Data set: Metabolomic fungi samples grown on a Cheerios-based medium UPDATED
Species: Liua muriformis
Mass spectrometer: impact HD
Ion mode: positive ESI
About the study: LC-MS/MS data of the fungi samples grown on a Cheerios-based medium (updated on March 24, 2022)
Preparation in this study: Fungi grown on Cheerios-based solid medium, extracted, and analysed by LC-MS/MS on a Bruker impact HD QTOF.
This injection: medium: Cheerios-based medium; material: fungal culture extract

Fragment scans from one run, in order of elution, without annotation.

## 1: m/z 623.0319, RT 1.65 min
311.9485 57
332.9391 62
351.9586 132
393.9724 161
413.9770 124
415.9712 116
416.9608 65
455.9866 200
475.9942 208
477.9884 389
540.0074 861
540.9998 125
558.0182 308
623.0351 999

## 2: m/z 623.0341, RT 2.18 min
290.9290 78
331.9529 107
351.9586 135
393.9671 164
395.9616 73
413.9738 129
415.9709 121
455.9908 156
475.9945 220
477.9933 279
540.0036 817
541.0082 129
558.0205 359
623.0317 999

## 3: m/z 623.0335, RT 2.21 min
274.9365 70
331.9523 100
351.9561 76
393.9680 205
413.9758 155
415.9735 132
455.9845 134
475.9907 171
477.0005 69
477.9908 348
540.0045 999
541.0121 106
558.0188 307
623.0322 997

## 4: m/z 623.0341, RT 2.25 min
289.9409 85
331.9574 101
351.9555 77
393.9690 225
395.9683 66
413.9753 128
415.9702 139
455.9854 156
475.9918 222
477.9893 363
540.0073 999
541.0082 124
558.0154 318
623.0300 984

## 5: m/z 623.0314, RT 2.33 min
247.9323 61
331.9547 157
351.9654 117
393.9698 126
413.9756 111
415.9672 143
455.9869 170
457.9841 89
475.9911 220
477.9900 363
540.0057 798
540.9979 93
558.0154 221
623.0334 999

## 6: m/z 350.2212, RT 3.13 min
95.0832 73
119.0841 156
123.0782 83
151.9633 102
152.1413 84
183.1026 66
193.0822 97
225.1325 88
237.1141 74
291.1541 105
293.1323 84
293.1653 63
295.1507 124
350.2236 999

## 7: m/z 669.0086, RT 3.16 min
209.0743 101
273.9934 74
274.9973 156
276.0032 84
277.0027 83
345.0011 999
346.0035 118
346.9974 507
348.0020 109
348.9951 74
353.1545 95
364.9904 111
366.9827 80
622.9580 73

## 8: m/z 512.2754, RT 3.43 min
140.0701 27
158.0795 37
192.1366 33
206.1160 56
435.2270 999
436.2319 280
437.2323 47
452.2555 57
477.2373 61
478.2424 27
495.2485 701
496.2525 199
497.2537 35
512.2760 716

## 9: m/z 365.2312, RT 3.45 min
195.1026 241
206.0947 253
207.1025 368
208.1106 279
236.1435 279
237.1396 258
238.1457 615
261.1500 416
264.1740 710
265.1742 240
276.1736 999
277.1754 228
292.1918 310
307.2163 642

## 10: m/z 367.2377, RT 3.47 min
195.1028 47
206.0944 42
207.1022 74
208.1121 60
236.1424 58
238.1457 148
239.1502 39
261.1509 70
264.1741 103
265.1732 39
276.1740 145
292.1901 54
307.2156 125
367.2380 999

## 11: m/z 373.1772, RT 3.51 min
203.0362 137
206.0815 142
213.0183 74
231.0271 463
232.0356 65
241.0125 620
249.0405 60
259.0225 999
260.0273 130
261.0373 261
275.0549 69
285.0753 77
305.0612 82
321.0757 72

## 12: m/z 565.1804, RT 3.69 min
120.0186 78
123.0392 68
197.0777 71
267.1223 114
279.1194 81
288.0619 91
295.1546 92
339.1195 177
400.0875 370
401.0980 113
435.1384 121
453.1554 999
454.1562 301
565.1792 898

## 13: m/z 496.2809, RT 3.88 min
123.0399 214
209.0800 125
235.0935 75
237.1129 75
251.0868 69
267.1185 79
419.2339 999
420.2400 301
436.2569 149
475.2694 81
479.2565 387
480.2549 186
493.2819 79
496.2816 316

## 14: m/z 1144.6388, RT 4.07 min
231.1357 14
253.1962 14
268.1653 11
295.1528 12
390.2297 17
580.8133 23
581.3103 25
721.4161 22
739.4265 22
740.4489 11
1123.6653 45
1124.6472 26
1125.6653 17
1144.6383 999

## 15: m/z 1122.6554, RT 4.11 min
256.1663 110
268.1638 150
350.2068 177
353.2158 79
367.2337 212
396.2248 69
404.2168 90
541.2668 85
614.3546 83
640.3358 97
657.3613 102
867.4969 124
1009.5714 97
1122.6605 999

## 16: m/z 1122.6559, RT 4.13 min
256.1642 120
268.1635 124
350.2072 161
359.1109 110
367.2311 179
396.2229 118
404.2173 149
509.3074 135
614.3544 132
620.3777 103
657.3624 133
867.4990 102
1009.5726 100
1122.6573 999

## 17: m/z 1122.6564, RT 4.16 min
256.1608 91
268.1646 168
367.2345 218
396.2248 77
404.2176 177
509.2979 124
541.2633 92
558.2869 75
614.3606 119
620.3760 141
654.3453 149
799.4347 75
1104.6580 77
1122.6544 999

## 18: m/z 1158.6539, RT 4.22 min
587.8143 46
588.3156 34
588.8157 12
595.8001 14
596.3072 5
655.3514 6
1137.6747 20
1138.6836 20
1139.6824 6
1158.6539 999

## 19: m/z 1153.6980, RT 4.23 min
268.1652 151
350.2048 253
367.2332 184
404.2144 109
587.8129 459
588.3156 310
588.8186 152
634.3886 75
654.3469 160
671.3790 188
881.5073 91
1136.6748 999
1137.6759 728
1138.6749 208

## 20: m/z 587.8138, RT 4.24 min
97.0632 87
123.0386 177
123.0802 116
181.0826 103
195.0986 93
197.0746 155
208.1286 111
209.0775 88
223.0937 94
388.7056 142
458.2340 89
503.7623 116
585.2610 133
587.8128 999

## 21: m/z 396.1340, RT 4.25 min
105.0321 368
148.0741 195
199.0856 129
212.1053 161
233.0692 866
234.0746 202
249.0649 888
250.0690 175
310.1098 639
311.1173 999
312.1202 186
337.0958 198
339.1123 966
340.1167 262

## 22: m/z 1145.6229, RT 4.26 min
229.0492 20
311.1789 21
331.1568 32
332.1538 20
353.1330 44
361.0958 36
483.2741 89
484.2749 44
485.2760 34
612.2706 23
1124.6371 45
1125.6323 31
1145.6218 999

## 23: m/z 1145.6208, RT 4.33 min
195.0591 24
256.1628 20
268.1646 60
281.1370 20
369.1826 40
371.1527 20
404.2141 31
480.3165 41
622.3019 20
654.3346 28
671.3781 24
1037.6062 20
1126.6495 27
1145.6229 999

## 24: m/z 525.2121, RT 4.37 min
137.0947 27
161.0955 28
167.0322 253
189.0910 35
195.0631 31
207.0997 53
217.0846 74
235.0954 999
236.0998 163
249.1124 76
273.1130 26
291.1233 138
292.1275 29
383.1088 26

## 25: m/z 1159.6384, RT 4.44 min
139.0049 13
197.0800 15
268.1650 12
318.2973 24
1073.5630 14
1138.6738 18
1139.6548 23
1140.6472 12
1159.6376 999

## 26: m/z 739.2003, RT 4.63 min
341.1013 21
363.0829 589
364.0870 114
373.1275 47
381.0938 999
382.0966 204
383.0986 33
383.2046 33

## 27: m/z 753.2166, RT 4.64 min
363.0827 188
364.0858 37
373.1285 60
374.1280 22
379.1326 22
381.0934 415
382.0979 72
383.1682 22
395.1093 999
396.1129 213
397.1169 32

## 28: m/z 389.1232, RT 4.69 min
263.0535 105
275.0547 160
276.0258 193
291.0490 999
292.0529 147
301.0342 152
303.0500 135
306.0365 226
319.0450 403
321.0607 579
343.1166 457
344.1207 117
371.1119 198
389.1234 592

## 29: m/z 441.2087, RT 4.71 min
158.0586 198
198.0543 99
299.1172 93
327.1124 354
337.0988 85
342.1022 163
343.1070 579
344.1108 191
355.1070 112
370.0952 155
371.1016 999
372.1077 230
383.1081 79
439.1665 82

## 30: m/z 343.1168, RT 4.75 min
213.0524 27
233.0418 16
259.0595 47
260.0648 10
275.0540 20
287.0546 381
288.0579 64
301.0688 177
302.0732 26
343.1170 999

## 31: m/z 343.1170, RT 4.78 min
213.0530 21
233.0426 27
259.0590 64
260.0629 12
275.0542 18
287.0540 533
288.0576 85
289.0594 14
301.0698 219
302.0729 39
313.0702 11
343.1169 999

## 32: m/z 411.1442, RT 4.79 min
133.1002 32
163.0378 999
164.0420 47
165.0533 30
191.0692 31
191.1772 66
287.0540 233
288.0565 30
353.2117 136

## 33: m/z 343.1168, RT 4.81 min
213.0540 16
233.0440 31
259.0589 66
260.0622 13
275.0542 23
287.0538 529
288.0574 94
289.0569 13
301.0696 225
302.0737 42
313.0682 13
343.1165 999

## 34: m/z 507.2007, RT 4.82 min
145.0630 511
146.0652 72
157.0638 78
159.0410 77
185.0587 291
187.0707 82
213.0532 999
214.0559 153
229.0495 96
231.0642 948
232.0683 126
337.1066 75
383.1128 178
385.1262 74

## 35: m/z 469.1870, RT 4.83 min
123.0393 46
139.0721 32
163.0380 337
163.0710 29
181.0460 54
183.0656 42
209.0438 999
209.0772 34
210.0492 105
223.0935 32
285.0722 65
287.1259 30
313.0692 136
314.0730 49

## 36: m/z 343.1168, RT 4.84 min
213.0545 22
233.0433 25
241.0480 12
259.0598 61
260.0612 19
275.0544 25
287.0544 571
288.0577 94
301.0694 234
302.0730 48
313.0676 17
343.1172 999

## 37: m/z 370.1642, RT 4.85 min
123.0417 27
209.0802 35
285.0697 33
310.0832 28
312.0863 56
325.1093 38
326.1023 959
327.1055 255
328.1049 29
341.1253 999
342.1302 347
343.0843 73
343.1312 58
370.1648 615

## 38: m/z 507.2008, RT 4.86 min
145.0626 136
209.0759 131
271.0581 301
273.0793 113
287.0534 987
288.0587 180
299.0567 107
315.0486 245
317.0638 395
339.1206 293
367.1157 237
371.1003 110
385.1281 999
386.1293 138

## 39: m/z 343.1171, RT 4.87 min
97.0652 11
123.0776 13
139.0747 11
213.0524 20
233.0426 27
259.0600 64
275.0532 19
287.0542 488
288.0574 87
289.0599 12
301.0701 198
302.0733 35
313.1068 20
343.1174 999

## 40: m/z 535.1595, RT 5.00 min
151.0376 50
195.0640 214
313.1058 324
314.1089 59
323.0882 66
325.1049 99
326.0773 119
341.1010 999
342.1053 220
393.0957 617
394.0987 118
443.1461 55
489.1539 70
517.1492 149

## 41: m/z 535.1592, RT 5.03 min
123.0414 102
195.0636 245
313.1090 300
314.1076 115
323.0903 79
325.1059 191
326.0745 135
341.1013 999
342.1055 184
393.0960 626
394.1024 137
489.1546 105
517.1523 143
533.3584 110

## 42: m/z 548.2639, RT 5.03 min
189.1615 27
280.0572 126
281.0659 63
282.0759 34
298.0692 62
336.0825 23
470.2316 999
471.2341 313
472.2355 58
488.2421 133
489.2436 48
530.2561 88
531.2551 29

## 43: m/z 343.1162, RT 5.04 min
97.0660 38
123.0807 52
123.1150 36
159.1144 34
175.1079 35
183.0589 36
209.0757 45
255.1207 31
275.0469 43
287.0537 517
288.0565 120
301.0684 251
302.0707 33
343.1172 999

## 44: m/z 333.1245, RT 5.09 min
213.0897 529
223.0133 274
225.0260 198
227.0652 199
241.0840 261
242.0941 450
249.0663 163
259.0497 187
263.0439 198
275.0453 286
286.0748 226
289.0629 464
291.0626 170
333.1249 999

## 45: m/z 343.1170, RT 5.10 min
97.0634 31
105.0320 31
123.0394 53
137.0949 35
209.0752 42
213.0553 30
237.0575 31
259.0612 97
287.0547 507
288.0602 93
301.0715 194
302.0743 56
303.0766 31
343.1160 999

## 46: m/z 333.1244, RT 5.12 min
195.0167 143
213.0885 330
221.0335 136
223.0150 274
227.0689 171
228.0774 159
241.0887 154
242.0945 316
259.0512 163
275.0462 250
277.0651 149
286.0748 217
289.0621 466
333.1241 999

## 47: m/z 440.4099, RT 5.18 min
84.0802 27
85.0636 41
102.0902 147
123.1149 40
184.1676 22
283.2631 742
284.2656 144
300.2891 160
301.2929 26
340.3208 999
341.3245 219
366.3365 25
384.3467 22
440.4110 509

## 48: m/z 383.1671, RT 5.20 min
121.1016 58
253.1221 70
267.1382 82
296.1765 80
311.2004 999
312.1727 75
312.2038 255
313.1828 59
323.1628 41
337.1813 51
339.1230 152
341.1753 48
354.1465 84
355.1848 51

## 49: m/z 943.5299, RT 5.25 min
123.0395 106
199.1078 209
263.1364 999
264.1425 138
346.1725 435
347.1830 163
360.1933 163
445.2459 646
446.2482 109
539.3164 117
542.3012 154
638.3900 427
756.4221 118
841.4874 126

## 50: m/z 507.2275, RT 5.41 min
257.1157 161
287.0535 200
299.1264 257
327.1116 291
328.1141 99
342.1003 168
343.1065 366
355.1080 274
370.0932 145
371.1012 999
372.1042 260
383.1008 343
385.1284 286
439.1652 194

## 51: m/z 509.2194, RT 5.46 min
257.1161 156
287.0549 417
299.1241 147
317.0654 115
339.1178 159
341.1028 224
343.1102 144
367.1171 118
371.1027 181
372.1040 109
385.1275 450
489.1547 216
507.3284 999
509.2174 141

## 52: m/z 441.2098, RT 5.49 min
109.0630 356
123.0390 846
123.0796 419
137.0557 527
181.0811 646
209.0771 496
237.1092 999
251.1265 590
253.1030 388
255.1214 393
295.1549 385
311.1480 377
439.1259 350
439.2306 345

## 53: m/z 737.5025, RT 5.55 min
97.0635 121
123.0408 147
165.0494 84
181.0816 85
191.0658 56
197.0760 69
209.0745 73
251.1239 67
307.1505 66
323.1429 60
329.1554 58
397.1802 68
435.3051 55
737.5012 999

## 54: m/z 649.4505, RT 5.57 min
123.0410 116
137.0933 56
209.0821 101
223.0905 65
251.1286 55
293.1362 57
309.1302 72
309.1686 70
313.1583 59
329.1587 75
341.1046 61
361.2687 63
647.3388 64
649.4517 999

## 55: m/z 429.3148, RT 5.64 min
95.0866 94
97.0642 82
107.0865 76
109.0629 73
109.0996 94
123.0770 92
137.0580 72
179.0678 71
181.0821 67
197.0776 72
209.0777 140
223.0937 70
271.2032 128
429.3159 999

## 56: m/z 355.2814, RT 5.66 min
169.0628 62
281.1111 30
286.0440 71
299.0927 33
300.0611 37
301.0713 137
313.0684 108
315.0848 47
325.1051 68
327.0860 999
328.0875 141
342.1092 195
343.1102 28
355.2812 517

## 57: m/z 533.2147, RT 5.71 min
123.0794 68
137.0562 67
177.0865 45
197.0758 45
255.1220 42
341.0959 52
363.0837 70
364.0895 73
378.1049 38
379.1142 395
380.1164 118
473.1941 48
531.3856 801
533.2151 999

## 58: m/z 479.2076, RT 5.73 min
101.0590 24
123.0402 27
137.0550 26
197.0748 23
279.1154 26
287.0549 30
295.1497 26
299.0551 84
354.1314 34
355.1171 999
355.2253 25
356.1215 236
357.1252 36
479.2060 71

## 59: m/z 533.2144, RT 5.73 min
123.0415 30
123.0792 25
137.0560 30
137.0963 52
363.0858 63
364.0935 91
365.0979 48
378.1069 57
379.1143 422
380.1169 90
388.1250 24
531.2924 25
531.3882 555
533.2151 999

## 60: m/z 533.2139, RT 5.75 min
364.0903 24
365.0959 22
379.1138 110
380.1199 23
531.3868 999
533.2147 269

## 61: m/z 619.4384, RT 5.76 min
123.0393 81
123.0764 39
137.0563 43
139.0715 32
181.0824 44
193.0801 33
209.0798 47
255.1156 56
283.1150 36
329.1502 48
477.9898 71
540.0040 124
598.1359 47
619.4391 999

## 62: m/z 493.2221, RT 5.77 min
123.0413 32
209.0758 29
286.0494 20
301.0706 999
302.0737 248
303.0774 37
357.1335 170
358.1346 36
369.1310 47
370.1360 24
425.1601 62
426.1644 27
490.3678 37

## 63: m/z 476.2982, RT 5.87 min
299.0543 72
313.0697 25
355.1167 985
356.1196 121
418.2207 24
420.2357 79
474.2828 190
476.2979 999

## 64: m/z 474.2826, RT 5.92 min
99.0424 43
109.0638 35
123.0382 94
123.0779 35
137.0525 40
181.0803 62
193.0822 33
197.0756 40
255.1148 33
281.1329 39
355.1135 70
418.2206 46
420.2370 96
474.2828 999

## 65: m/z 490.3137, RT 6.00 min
165.0873 21
191.0648 14
197.0940 24
209.0811 16
313.0694 27
369.1331 467
370.1363 89
432.2356 28
434.2534 76
435.2557 29
487.3599 74
488.2986 237
488.3651 37
490.3140 999

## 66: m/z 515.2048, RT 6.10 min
123.1158 28
181.0496 22
181.0811 29
195.0970 22
197.0760 22
376.0956 28
391.1146 999
392.1188 267
393.1207 35
446.4030 30
515.2057 157

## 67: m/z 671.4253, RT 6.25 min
123.0409 31
151.0736 19
181.0822 19
209.0779 15
255.1191 15
329.1578 17
360.2144 393
361.2179 96
407.2404 390
408.2437 96
409.2439 17
615.3597 51
669.4098 15
671.4254 999

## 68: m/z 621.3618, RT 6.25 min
123.0392 23
137.0564 18
179.0670 14
477.9926 23
519.2886 28
521.3096 79
522.3081 23
540.0046 41
558.0281 17
565.3041 33
618.3514 37
619.3715 38
619.4333 27
621.3625 999

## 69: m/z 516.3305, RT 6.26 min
123.0403 118
137.0540 76
175.1112 82
202.1200 165
209.0791 68
230.1166 73
248.1281 290
249.1343 67
251.1248 87
266.1389 196
344.1810 146
404.2084 147
456.3103 273
516.3295 999

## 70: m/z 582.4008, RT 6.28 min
169.0488 204
202.1216 163
204.1374 269
230.1167 779
232.1325 999
233.1356 164
248.1268 210
258.1124 153
260.1276 117
276.1224 805
277.1248 143
294.1335 290
304.1176 386
322.1278 552

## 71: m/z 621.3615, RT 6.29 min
123.0395 87
123.0774 41
197.0751 44
209.0762 33
221.1127 29
237.1100 44
337.1662 31
477.9848 42
519.2925 40
521.3094 69
540.0034 81
558.0158 33
619.4400 83
621.3624 999

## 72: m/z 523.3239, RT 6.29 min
123.0391 16
179.1047 20
181.0833 25
209.0794 15
225.0750 14
235.1289 20
237.1077 15
265.1424 13
465.2465 59
466.2477 15
467.2556 67
468.2611 19
521.3085 472
523.3246 999

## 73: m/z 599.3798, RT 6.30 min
169.0491 192
230.1157 538
232.1313 979
248.1290 172
260.1275 179
276.1227 999
294.1323 370
304.1199 453
322.1292 889
323.1317 272
331.1530 208
378.1927 213
546.3036 479
548.3173 663

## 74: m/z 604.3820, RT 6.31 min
546.3035 93
547.3106 31
548.3184 90
549.3242 23
602.3671 829
604.3818 999

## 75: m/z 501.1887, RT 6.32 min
95.0850 16
137.0949 105
179.0330 20
221.0433 39
364.0926 29
365.0993 670
366.1033 158
367.1046 19
388.1285 107
389.1317 22
445.1980 35
473.1942 91
474.1976 30
501.1891 999

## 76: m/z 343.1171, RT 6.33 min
213.0539 21
231.0644 10
233.0435 16
259.0594 60
275.0566 15
287.0542 443
288.0579 77
301.0709 177
302.0729 42
313.0712 12
343.1174 999

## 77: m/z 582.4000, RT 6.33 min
123.0408 152
137.0562 126
179.0330 107
181.0858 114
230.1168 999
231.1186 141
232.1325 242
237.1078 106
248.1287 102
274.1100 175
276.1230 501
302.1030 175
304.1158 121
322.1278 104

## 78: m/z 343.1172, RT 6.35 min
213.0530 22
233.0436 25
259.0592 77
260.0627 12
275.0543 16
287.0544 538
288.0587 98
301.0700 224
302.0734 40
313.0730 16
343.1173 999

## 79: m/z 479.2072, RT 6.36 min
109.0994 45
137.0951 236
181.0992 98
183.1169 51
199.1106 71
209.0975 49
211.0742 262
227.1069 95
245.1150 51
255.1017 318
256.1043 62
343.1175 999
344.1205 250
355.1169 96

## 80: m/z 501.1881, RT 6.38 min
123.0389 48
137.0946 71
181.0836 56
195.0976 46
223.0900 44
237.1094 40
255.1235 54
365.1003 384
366.1011 87
388.1259 54
445.1996 44
473.1917 49
499.3024 999
501.1887 482

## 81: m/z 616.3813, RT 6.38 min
123.0393 11
181.0809 10
237.1085 10
255.1212 8
295.1499 7
329.1532 10
486.2473 11
504.2560 9
560.3209 77
561.3237 27
562.3328 37
563.3373 9
597.1418 16
616.3826 999

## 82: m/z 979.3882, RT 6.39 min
385.1846 115
387.1976 148
465.2478 174
467.2241 281
467.2557 226
469.1984 164
469.2412 245
471.2170 251
535.3260 999
536.3284 319
616.3816 633
617.3852 330
618.3975 615
619.4058 286

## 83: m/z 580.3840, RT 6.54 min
123.0390 251
137.0551 213
193.0816 228
195.0987 188
251.1240 172
293.1336 188
295.1507 234
302.1752 246
330.1692 278
348.1808 188
362.2297 226
404.2432 291
478.3137 178
580.3839 999

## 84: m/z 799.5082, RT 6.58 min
123.0390 24
137.0552 27
151.0710 20
184.0714 29
266.1470 25
279.1556 138
360.2129 34
407.2393 224
408.2425 38
488.2981 156
489.2996 50
663.4078 143
664.4103 64
799.5081 999

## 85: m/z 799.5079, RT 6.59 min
91.0389 21
151.0724 31
184.0717 26
219.1221 30
279.1548 67
360.2113 23
407.2396 478
408.2421 92
488.2968 336
489.3030 106
490.3041 22
663.4081 115
664.4108 44
799.5086 999

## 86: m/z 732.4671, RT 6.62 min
602.3318 7
620.3401 6
674.3856 5
676.4037 54
677.4059 18
730.4520 75
732.4670 999

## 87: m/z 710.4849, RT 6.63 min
284.1273 786
286.1428 427
302.1378 667
312.1223 297
314.1396 251
330.1333 999
332.1487 239
348.1436 678
358.1278 282
376.1391 988
377.1433 223
386.1953 425
394.1501 280
404.2076 311

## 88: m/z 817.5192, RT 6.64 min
123.0407 13
181.0811 12
195.0978 13
197.0798 10
211.0923 8
223.0917 9
329.1534 8
343.1162 18
645.4035 13
732.4645 25
733.4727 15
761.4576 26
762.4567 11
817.5198 999

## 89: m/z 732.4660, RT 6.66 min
279.1580 17
674.3901 54
675.3956 21
676.4028 61
677.4053 20
730.4514 661
732.4662 999

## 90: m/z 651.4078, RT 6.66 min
223.0965 15
279.1555 33
521.2698 11
593.3314 38
594.3380 10
595.3451 59
596.3478 15
649.3929 407
651.4083 999

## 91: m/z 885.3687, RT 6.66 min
119.0848 626
123.0415 206
209.0787 160
495.1367 168
649.2123 325
651.4058 158
652.4077 175
689.2418 313
690.2470 174
767.2911 612
768.2890 283
807.3270 401
808.3209 245
885.3675 999
